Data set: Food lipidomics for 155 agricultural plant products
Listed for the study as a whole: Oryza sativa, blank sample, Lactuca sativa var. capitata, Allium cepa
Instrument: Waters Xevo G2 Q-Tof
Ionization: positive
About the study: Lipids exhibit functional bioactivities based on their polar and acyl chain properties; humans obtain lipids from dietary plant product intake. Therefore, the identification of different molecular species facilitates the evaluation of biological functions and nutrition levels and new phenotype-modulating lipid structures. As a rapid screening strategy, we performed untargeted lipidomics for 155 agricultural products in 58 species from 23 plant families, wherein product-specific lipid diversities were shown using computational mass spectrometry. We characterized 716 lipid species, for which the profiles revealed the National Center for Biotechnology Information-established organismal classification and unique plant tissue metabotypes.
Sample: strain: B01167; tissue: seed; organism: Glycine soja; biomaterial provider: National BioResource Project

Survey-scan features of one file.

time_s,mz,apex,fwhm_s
763,227.126,9.4e2,3
763,151.098,9.1e2,5
763,695.454,8.7e2,2
763,195.120,9.7e2,3
763,267.124,8.3e2,3
763,257.138,6.1e2,3
763,251.183,1.6e3,5
763,141.090,7.4e2,5
763,157.092,5.7e2,2
763,413.273,8.2e2,2
763,225.111,6.2e2,6
763,309.222,6.0e2,3
763,211.096,5.9e2,3
764,896.752,8.0e2,2
764,167.104,6.8e2,2
764,293.198,6.0e2,2
764,898.793,8.1e2,3
764,201.111,7.0e2,3
764,427.386,1.0e3,2
764,139.047,7.4e2,5
764,166.954,6.2e2,1
765,183.102,1.1e3,9
765,371.317,7.4e2,5
765,872.769,7.4e2,2
765,413.266,6.2e2,2
765,714.506,1.5e3,7
765,183.100,1.3e3,7
765,690.506,1.1e3,17
765,167.109,7.3e2,2
765,223.138,6.6e2,1
766,185.119,7.6e2,3
766,199.170,6.0e2,3
766,157.087,7.9e2,2
766,427.367,7.5e2,1
766,195.127,1.1e3,2
766,166.959,5.9e2,1
766,193.149,1.1e3,2
766,171.102,6.0e2,6
766,205.086,5.7e2,3
767,279.159,2.1e3,3
767,262.160,8.8e2,3
767,896.776,8.7e2,4
767,715.506,7.4e2,3
768,102.092,7.6e2,2
768,188.959,1.4e3,4
768,171.135,6.9e2,4
768,155.106,8.5e2,4
768,253.146,7.4e2,3
768,166.957,6.0e2,5
769,149.025,1.2e3,6
769,197.116,1.2e3,2
769,271.150,9.0e2,3
769,103.113,8.1e2,3
769,139.075,7.0e2,4
769,267.157,6.1e2,3
769,157.091,9.1e2,3
769,139.047,6.2e2,3
769,211.135,1.5e3,8
769,251.185,1.4e3,3
769,272.151,6.5e2,3
769,420.332,9.3e2,2
769,151.094,8.0e2,3
769,274.168,6.0e2,6
770,895.755,2.3e3,2
770,870.749,1.8e3,3
770,892.738,1.4e3,1
770,183.103,1.4e3,9
770,874.761,1.4e3,3
770,875.795,9.3e2,2
770,877.803,8.0e2,2
770,903.823,7.9e2,2
770,193.123,6.3e2,4
770,899.814,6.0e2,2
770,513.841,1.8e3,2
770,874.778,1.8e3,3
770,525.867,9.0e2,1
770,484.830,6.4e2,2
771,899.763,1.4e3,2
771,587.915,1.1e3,1
771,215.028,8.1e2,3
771,302.201,7.0e2,3
771,872.760,1.6e3,1
771,539.878,9.6e2,1
771,569.903,8.3e2,1
771,251.163,7.1e2,2
771,225.111,9.1e2,1
771,167.104,7.6e2,1
771,185.118,7.5e2,8
771,151.100,6.6e2,6
771,157.087,6.1e2,5
771,213.155,8.3e2,2
771,209.120,6.6e2,4
772,495.835,1.4e3,2
772,481.817,1.1e3,2
772,553.899,8.6e2,3
772,714.516,1.5e3,1
772,782.561,1.1e3,2
772,260.153,9.5e2,4
772,201.114,9.0e2,8
772,251.171,7.1e2,2
